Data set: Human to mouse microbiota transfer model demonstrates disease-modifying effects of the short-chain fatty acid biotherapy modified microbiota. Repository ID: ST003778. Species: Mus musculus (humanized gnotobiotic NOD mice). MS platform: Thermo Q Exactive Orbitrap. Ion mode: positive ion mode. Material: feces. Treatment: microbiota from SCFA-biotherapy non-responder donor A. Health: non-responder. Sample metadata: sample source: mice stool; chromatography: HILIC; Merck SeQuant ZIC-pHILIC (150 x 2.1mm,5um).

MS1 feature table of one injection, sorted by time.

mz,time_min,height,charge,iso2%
702.407,3.75,3.3e6,-,-
510.272,3.75,2.0e6,-,-
520.340,3.75,1.7e6,-,-
488.240,3.75,1.7e6,-,-
551.307,3.75,1.0e6,-,-
512.361,3.75,1.0e6,-,-
287.222,3.76,2.6e6,1,-
634.355,3.76,1.5e6,-,-
647.509,3.76,1.5e6,-,-
177.055,3.76,1.4e6,-,-
155.107,3.76,1.3e6,-,-
584.323,3.76,1.1e6,-,-
159.066,3.78,1.4e6,-,-
443.320,3.78,1.4e6,-,-
371.279,3.79,1.2e6,-,-
557.297,3.81,2.4e6,1,-
509.296,3.81,1.1e6,-,-
119.086,3.81,1.0e6,-,-
633.353,3.82,2.8e6,-,-
326.233,3.82,2.7e6,-,-
550.340,3.82,1.3e6,-,-
460.244,3.84,1.6e6,-,-
396.275,3.84,1.1e6,-,-
558.401,3.84,1.1e6,-,-
541.266,3.85,2.6e6,1,-
337.213,3.85,1.2e6,-,-
462.260,3.87,3.6e6,1,-
158.154,3.87,2.7e6,-,-
358.271,3.87,1.5e6,-,-
530.370,3.87,1.1e6,-,-
489.309,3.88,4.2e6,-,-
587.306,3.88,2.1e6,-,-
484.268,3.88,1.8e6,-,-
286.275,3.88,1.5e6,-,-
284.295,3.88,1.3e6,-,-
498.283,3.88,1.1e6,-,-
378.238,3.90,1.8e6,-,-
316.321,3.91,2.5e6,-,-
526.275,3.91,1.1e6,-,-
559.313,3.91,1.1e6,-,-
561.292,3.93,3.3e6,1,-
133.086,3.94,1.1e6,-,-
228.196,3.96,5.3e6,-,-
423.362,3.96,2.4e6,-,-
217.108,3.96,1.9e6,-,-
303.230,3.96,1.8e6,-,-
504.369,3.96,1.2e6,-,-
429.306,3.96,1.1e6,-,-
522.355,3.97,4.3e6,-,-
151.097,3.97,2.2e6,-,-
525.272,3.99,2.3e6,-,-
521.341,3.99,1.5e6,-,-
392.218,4.00,2.3e6,-,-
503.287,4.00,1.8e6,-,-
253.217,4.00,1.4e6,-,-
344.257,4.03,2.4e6,-,-
289.238,4.03,1.6e6,-,-
520.367,4.05,1.9e6,-,-
269.175,4.05,1.1e6,-,-
229.144,4.06,4.7e6,1,-
163.133,4.06,2.9e6,-,-
524.371,4.08,5.3e6,1,-
519.282,4.08,1.3e6,-,-
508.331,4.08,1.0e6,-,-
478.293,4.09,2.6e6,1,-
523.360,4.09,1.8e6,-,-
213.149,4.09,1.4e6,-,-
414.259,4.09,1.4e6,-,-
586.295,4.11,2.8e6,-,-
363.195,4.11,1.9e6,-,-
424.282,4.11,1.7e6,-,-
374.230,4.11,1.5e6,-,-
352.223,4.11,1.4e6,-,-
307.264,4.12,1.4e6,-,-
304.285,4.12,1.1e6,-,-
476.273,4.12,1.0e6,-,-
333.264,4.14,5.1e6,1,-
478.255,4.14,2.9e6,-,-
480.310,4.14,2.3e6,-,-
412.270,4.14,2.1e6,-,-
441.203,4.14,2.0e6,-,-
335.222,4.14,1.1e6,-,-
497.345,4.17,4.7e6,-,-
520.335,4.17,2.9e6,-,-
195.139,4.17,1.5e6,-,-
438.299,4.17,1.5e6,-,-
226.181,4.18,1.5e6,-,-
339.253,4.20,1.8e6,-,-
388.271,4.21,1.2e6,-,-
476.306,4.21,1.1e6,-,-
651.362,4.23,3.7e6,-,-
700.425,4.23,2.7e6,-,-
567.319,4.23,1.8e6,-,-
321.243,4.23,1.6e6,-,-
415.292,4.23,1.5e6,-,-
452.277,4.23,1.4e6,-,-
573.293,4.23,1.3e6,-,-
410.255,4.23,1.2e6,-,-
785.402,4.23,1.2e6,-,-
371.242,4.23,1.1e6,-,-
555.313,4.24,2.0e6,-,-
387.275,4.26,1.3e6,-,-
482.361,4.26,1.2e6,-,-
442.282,4.27,2.9e6,-,-
244.191,4.27,2.1e6,-,-
483.333,4.27,1.7e6,-,-
313.177,4.27,1.6e6,-,-
652.365,4.27,1.5e6,-,-
505.267,4.27,1.4e6,-,-
498.346,4.27,1.2e6,-,-
701.427,4.27,1.1e6,-,-
279.171,4.29,4.3e6,1,-
376.224,4.29,2.2e6,-,-
341.269,4.29,1.7e6,-,-
386.217,4.29,1.5e6,-,-
503.337,4.29,1.5e6,-,-
387.217,4.29,1.0e6,-,-
341.211,4.32,1.3e6,-,-
492.235,4.33,2.9e6,1,-
339.193,4.33,1.4e6,-,-
482.328,4.35,4.7e6,-,-
584.319,4.35,1.1e6,-,-
426.263,4.36,5.2e6,1,-
553.295,4.36,4.2e6,-,-
330.240,4.36,2.9e6,-,-
385.213,4.36,2.8e6,-,-
455.350,4.36,1.8e6,-,-
325.274,4.36,1.3e6,-,-
504.369,4.36,1.2e6,-,-
487.342,4.36,1.2e6,-,-
331.247,4.36,1.2e6,-,-
367.211,4.39,1.2e6,-,-
575.308,4.39,1.0e6,-,-
471.347,4.41,2.2e6,-,-
350.208,4.41,1.8e6,-,-
353.232,4.41,1.4e6,-,-
338.208,4.41,1.1e6,-,-
442.377,4.42,3.5e6,-,-
305.187,4.42,2.0e6,-,-
361.295,4.42,1.6e6,-,-
180.102,4.42,1.5e6,-,-
357.264,4.42,1.2e6,-,-
457.368,4.44,4.8e6,1,-
442.245,4.44,2.2e6,-,-
593.334,4.44,2.1e6,1,-
554.297,4.44,1.9e6,-,-
439.357,4.44,1.8e6,-,-
340.259,4.44,1.6e6,2,-
407.206,4.44,1.4e6,-,-
464.241,4.44,1.1e6,-,-
346.259,4.45,2.6e6,-,-
377.232,4.45,2.0e6,-,-
375.274,4.45,1.7e6,-,-
324.217,4.45,1.7e6,-,-
410.290,4.47,2.0e6,-,-
359.279,4.47,1.3e6,-,-
410.327,4.47,1.2e6,-,-
362.210,4.47,1.0e6,-,-
456.332,4.48,3.5e6,1,-
341.171,4.48,3.1e6,-,-
344.228,4.48,2.1e6,-,-
533.331,4.48,1.9e6,1,-
394.229,4.48,1.4e6,-,-
466.322,4.48,1.1e6,-,-
375.216,4.50,2.6e6,-,-
622.316,4.50,2.3e6,-,-
377.290,4.50,1.8e6,-,-
521.298,4.50,1.8e6,-,-
379.306,4.50,1.5e6,-,-
459.383,4.50,1.4e6,-,-
424.307,4.51,3.1e6,1,-
437.302,4.51,1.9e6,-,-
342.240,4.51,1.3e6,-,-
420.275,4.51,1.1e6,-,-
378.203,4.51,1.1e6,-,-
473.363,4.53,1.3e6,-,-
494.320,4.53,1.1e6,-,-
253.071,4.54,1.5e6,-,-
449.285,4.56,1.0e6,-,-
386.254,4.57,2.1e6,-,-
604.306,4.57,1.8e6,-,-
416.246,4.57,1.5e6,-,-
501.321,4.57,1.0e6,-,-
114.092,4.59,1.8e6,-,-
357.206,4.59,1.7e6,-,-
299.161,4.59,1.2e6,-,-
430.316,4.60,2.2e6,-,-
432.165,4.60,2.2e6,1,-
430.280,4.60,1.8e6,-,-
255.087,4.60,1.5e6,-,-
420.166,4.60,1.4e6,-,-
333.206,4.60,1.3e6,-,-
364.140,4.60,1.1e6,-,-
605.317,4.60,1.1e6,-,-
390.155,4.60,1.1e6,-,-
444.295,4.62,3.7e6,1,-
272.113,4.62,1.8e6,-,-
498.326,4.62,1.3e6,-,-
431.318,4.62,1.2e6,-,-
414.155,4.62,1.2e6,-,-
315.194,4.62,1.1e6,-,-
239.150,4.64,2.9e6,-,-
450.176,4.64,2.8e6,1,-
256.176,4.64,2.6e6,-,-
428.301,4.64,2.3e6,-,-
520.279,4.64,1.8e6,-,-
426.290,4.64,1.2e6,-,-
442.314,4.64,1.1e6,-,-
352.176,4.64,1.1e6,-,-
448.281,4.65,3.4e6,-,-
351.216,4.65,1.7e6,-,-
411.238,4.67,3.0e6,-,-
327.217,4.67,2.9e6,-,-
571.306,4.67,2.3e6,-,-
477.272,4.67,2.0e6,-,-
426.250,4.67,1.9e6,-,-
404.265,4.67,1.8e6,-,-
402.285,4.67,1.7e6,-,-
510.327,4.67,1.7e6,-,-
385.219,4.67,1.6e6,-,-
328.223,4.67,1.5e6,-,-
418.261,4.67,1.5e6,-,-
400.233,4.67,1.4e6,-,-
561.329,4.67,1.3e6,-,-
584.366,4.67,1.3e6,-,-
387.238,4.67,1.2e6,-,-
568.278,4.67,1.0e6,-,-
434.257,4.68,4.4e6,1,-
311.222,4.68,4.1e6,-,-
450.296,4.68,3.4e6,-,-
402.249,4.68,3.4e6,-,-
545.293,4.68,3.2e6,-,-
393.227,4.68,2.8e6,-,-
466.292,4.68,2.8e6,-,-
547.311,4.68,2.7e6,1,-
363.257,4.68,2.2e6,-,-
285.182,4.68,2.1e6,-,-
292.213,4.68,2.0e6,-,-
329.232,4.68,1.7e6,-,-
539.344,4.68,1.7e6,-,-
395.243,4.68,1.7e6,-,-
650.340,4.68,1.6e6,-,-
496.305,4.68,1.5e6,-,-
565.355,4.68,1.5e6,-,-
332.219,4.68,1.4e6,-,-
338.172,4.68,1.3e6,-,-
450.253,4.68,1.3e6,-,-
349.200,4.68,1.3e6,-,-
482.258,4.68,1.3e6,-,-
424.235,4.68,1.2e6,-,-
406.224,4.68,1.2e6,-,-
430.226,4.68,1.2e6,-,-
358.224,4.68,1.1e6,-,-
555.342,4.68,1.0e6,-,-
518.350,4.70,4.4e6,1,-
603.303,4.70,4.1e6,-,-
412.239,4.70,3.0e6,-,-
446.275,4.70,2.4e6,1,-
587.342,4.70,1.7e6,-,-
410.224,4.70,1.5e6,-,-
404.210,4.70,1.4e6,-,-
488.240,4.70,1.2e6,-,-
484.302,4.70,1.1e6,-,-
623.325,4.70,1.1e6,-,-
586.343,4.71,2.3e6,-,-
347.243,4.71,2.2e6,-,-
423.275,4.71,2.1e6,-,-
458.275,4.71,1.5e6,-,-
535.274,4.71,1.1e6,-,-
426.260,4.80,1.4e6,-,-
439.358,4.80,1.0e6,-,-
385.214,4.82,1.6e6,-,-
408.240,4.82,1.4e6,-,-
473.363,4.82,1.0e6,-,-
534.343,4.83,1.7e6,-,-
324.217,4.83,1.5e6,-,-
194.118,4.83,1.3e6,-,-
391.287,4.83,1.1e6,-,-
364.188,4.85,2.6e6,-,-
316.224,4.85,2.1e6,-,-
369.227,4.85,1.6e6,-,-
379.306,4.85,1.3e6,-,-
407.281,4.85,1.3e6,-,-
414.156,4.85,1.2e6,-,-
483.334,4.85,1.2e6,-,-
350.174,4.85,1.1e6,-,-
606.317,4.85,1.0e6,-,-
407.238,4.85,1.0e6,-,-
444.260,4.86,3.8e6,1,-
265.155,4.86,3.5e6,-,-
461.295,4.86,1.9e6,-,-
398.228,4.86,1.6e6,-,-
366.203,4.86,1.6e6,-,-
424.207,4.86,1.5e6,-,-
427.231,4.86,1.4e6,-,-
349.259,4.86,1.3e6,-,-
321.182,4.86,1.3e6,-,-
388.187,4.86,1.2e6,-,-
387.259,4.86,1.1e6,-,-
348.193,4.86,1.0e6,-,-
292.212,4.88,3.6e6,-,-
409.222,4.88,2.5e6,-,-
336.193,4.88,2.4e6,-,-
543.275,4.88,2.4e6,-,-
545.292,4.88,2.3e6,-,-
469.311,4.88,2.0e6,-,-
338.173,4.88,1.8e6,-,-
344.228,4.88,1.6e6,-,-
342.203,4.88,1.5e6,-,-
367.211,4.88,1.5e6,-,-
430.267,4.88,1.5e6,-,-
386.171,4.88,1.3e6,-,-
319.167,4.88,1.3e6,-,-
461.193,4.88,1.3e6,-,-
435.259,4.88,1.3e6,-,-
372.238,4.88,1.3e6,-,-
367.187,4.88,1.2e6,-,-
400.270,4.88,1.2e6,-,-
349.176,4.88,1.2e6,-,-
365.193,4.88,1.2e6,-,-
373.275,4.88,1.1e6,-,-
389.197,4.88,1.1e6,-,-
388.233,4.88,1.1e6,-,-
257.175,4.88,1.1e6,-,-
390.198,4.88,1.0e6,-,-
263.142,4.89,4.9e6,1,-
291.196,4.89,4.2e6,-,-
300.203,4.89,3.9e6,-,-
302.208,4.89,3.6e6,-,-
378.249,4.89,3.5e6,-,-
332.182,4.89,3.3e6,-,-
446.276,4.89,2.9e6,-,-
347.243,4.89,2.9e6,-,-
271.166,4.89,2.3e6,-,-
364.270,4.89,2.2e6,-,-
425.193,4.89,2.1e6,-,-
325.201,4.89,2.1e6,-,-
332.219,4.89,2.0e6,-,-
484.302,4.89,1.9e6,-,-
328.223,4.89,1.8e6,-,-
289.178,4.89,1.8e6,-,-
360.237,4.89,1.8e6,-,-
239.164,4.89,1.8e6,-,-
450.224,4.89,1.6e6,-,-
400.233,4.89,1.5e6,-,-
323.198,4.89,1.4e6,-,-
403.254,4.89,1.4e6,-,-
324.192,4.89,1.2e6,-,-
322.177,4.89,1.2e6,-,-
458.275,4.89,1.2e6,-,-
331.189,4.89,1.2e6,-,-
578.281,4.89,1.1e6,-,-
288.180,4.89,1.1e6,-,-
498.254,4.89,1.1e6,-,-
361.176,4.89,1.1e6,-,-
419.183,4.89,1.0e6,-,-
466.292,4.91,2.5e6,-,-
373.200,4.91,2.0e6,-,-
334.178,4.91,2.0e6,-,-
337.177,4.91,1.9e6,-,-
395.182,4.91,1.9e6,-,-
345.228,4.91,1.8e6,-,-
227.128,4.91,1.8e6,-,-
251.164,4.91,1.8e6,-,-
434.182,4.91,1.7e6,-,-
535.277,4.91,1.7e6,-,-
407.183,4.91,1.6e6,-,-
425.240,4.91,1.5e6,-,-
573.324,4.91,1.5e6,-,-
307.190,4.91,1.5e6,-,-
309.182,4.91,1.5e6,-,-
467.251,4.91,1.4e6,-,-
379.186,4.91,1.3e6,-,-
354.203,4.91,1.3e6,-,-
275.161,4.91,1.2e6,-,-
458.239,4.91,1.2e6,-,-
361.198,4.91,1.1e6,-,-
303.136,4.91,1.1e6,-,-
359.229,4.92,2.9e6,-,-
326.173,4.92,2.5e6,-,-
325.176,4.92,2.0e6,-,-
358.198,4.92,1.9e6,-,-
343.211,4.92,1.3e6,-,-
415.218,4.92,1.2e6,-,-
479.251,4.92,1.2e6,-,-
244.202,4.92,1.1e6,-,-
491.248,4.92,1.0e6,-,-
391.210,4.94,4.1e6,-,-
442.199,4.94,2.0e6,-,-
376.233,4.94,1.7e6,-,-
209.118,4.94,1.6e6,-,-
319.142,4.94,1.4e6,-,-
423.224,4.94,1.3e6,-,-
343.187,4.94,1.2e6,-,-
495.246,4.94,1.2e6,-,-
433.167,4.94,1.1e6,-,-
318.167,4.94,1.1e6,-,-
255.159,4.94,1.1e6,-,-
279.135,4.95,4.7e6,-,-
340.188,4.95,2.2e6,-,-
